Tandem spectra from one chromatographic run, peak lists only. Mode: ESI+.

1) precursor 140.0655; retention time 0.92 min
{"mz_array": [96.067,56.042,70.054,81.045,115.042,71.056,104.037,69.022,83.001,67.966,111.878,114.092,97.070,114.032],
 "intensity_array": [100,23,19,16,14,14,12,10,9,9,8,8,7,7]}

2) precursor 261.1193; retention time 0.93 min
{"mz_array": [107.038,70.055,91.043,119.035,108.041,77.027,154.061,136.063,98.049,79.045,96.033,113.058,82.055,68.039],
 "intensity_array": [100,89,26,18,16,14,10,10,10,7,6,5,5,4]}

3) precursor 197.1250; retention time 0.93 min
{"mz_array": [70.055,169.120,100.065,141.125,72.071,124.098,154.065,170.050,179.106,153.060,125.105,138.039,98.053,84.020],
 "intensity_array": [100,35,24,18,18,16,14,12,11,10,9,7,6,6]}

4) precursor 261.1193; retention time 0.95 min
{"mz_array": [136.065,70.056,155.068,107.041,233.117,218.066,198.043,138.951,247.059,98.052,137.065,185.949,119.039,132.068],
 "intensity_array": [100,83,24,20,13,10,10,9,9,8,8,8,8,7]}

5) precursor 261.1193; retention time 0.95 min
{"mz_array": [107.038,70.056,91.043,98.049,154.063,77.028,113.061,108.044,136.063,119.040,80.039,68.040,119.054,71.058],
 "intensity_array": [100,83,27,20,20,19,15,15,14,10,10,9,8,7]}

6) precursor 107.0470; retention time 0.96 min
{"mz_array": [51.014,77.029,54.023,53.030,63.013,52.017,67.031,55.020,55.924,50.007,55.009,79.044,68.039,62.005],
 "intensity_array": [100,32,20,20,15,14,12,9,9,9,8,7,5,5]}

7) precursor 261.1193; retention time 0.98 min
{"mz_array": [70.060,136.069,107.044,155.075,137.072,154.068,261.118,122.052,113.069,157.076,235.994,158.111,216.089,98.058],
 "intensity_array": [100,64,43,19,16,15,15,7,5,4,4,4,3,3]}

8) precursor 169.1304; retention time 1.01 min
{"mz_array": [141.131,70.060,124.105,105.063,125.107,139.063,140.955,71.063,122.091,141.062,144.071,150.046,143.077,152.095],
 "intensity_array": [100,83,78,14,13,11,10,10,7,7,6,6,5,4]}

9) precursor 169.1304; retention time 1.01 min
{"mz_array": [70.059,124.106,112.108,58.059,92.043,57.064,129.062,142.061,144.073,72.932,85.049,141.129,98.050,83.077],
 "intensity_array": [100,70,15,14,13,12,10,10,10,10,9,6,6,5]}

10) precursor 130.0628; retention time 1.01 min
{"mz_array": [103.047,77.033,58.060,59.068,78.033,51.016,117.051,73.024,104.049,106.037,69.977,107.937,105.053,88.904],
 "intensity_array": [100,67,24,23,16,15,13,8,8,8,7,6,6,5]}

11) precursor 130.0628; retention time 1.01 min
{"mz_array": [77.033,51.017,58.060,103.046,75.014,102.039,59.066,78.031,50.008,54.027,101.030,89.031,79.038],
 "intensity_array": [100,40,14,8,7,7,6,4,4,3,3,2,2]}

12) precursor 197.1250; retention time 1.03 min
{"mz_array": [181.062,70.053,154.056,182.063,124.101,182.073,83.036,152.077,111.050,193.219,129.057,97.991,110.083,171.103],
 "intensity_array": [100,37,23,10,9,8,6,6,6,6,6,6,4,4]}

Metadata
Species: Antarctic bacteria
Instrument: Agilent QTOF
Study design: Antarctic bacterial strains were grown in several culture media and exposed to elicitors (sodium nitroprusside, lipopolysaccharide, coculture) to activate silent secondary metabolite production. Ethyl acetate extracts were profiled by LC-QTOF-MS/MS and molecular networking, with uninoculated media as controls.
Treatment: untreated control
Medium: ISP2
Data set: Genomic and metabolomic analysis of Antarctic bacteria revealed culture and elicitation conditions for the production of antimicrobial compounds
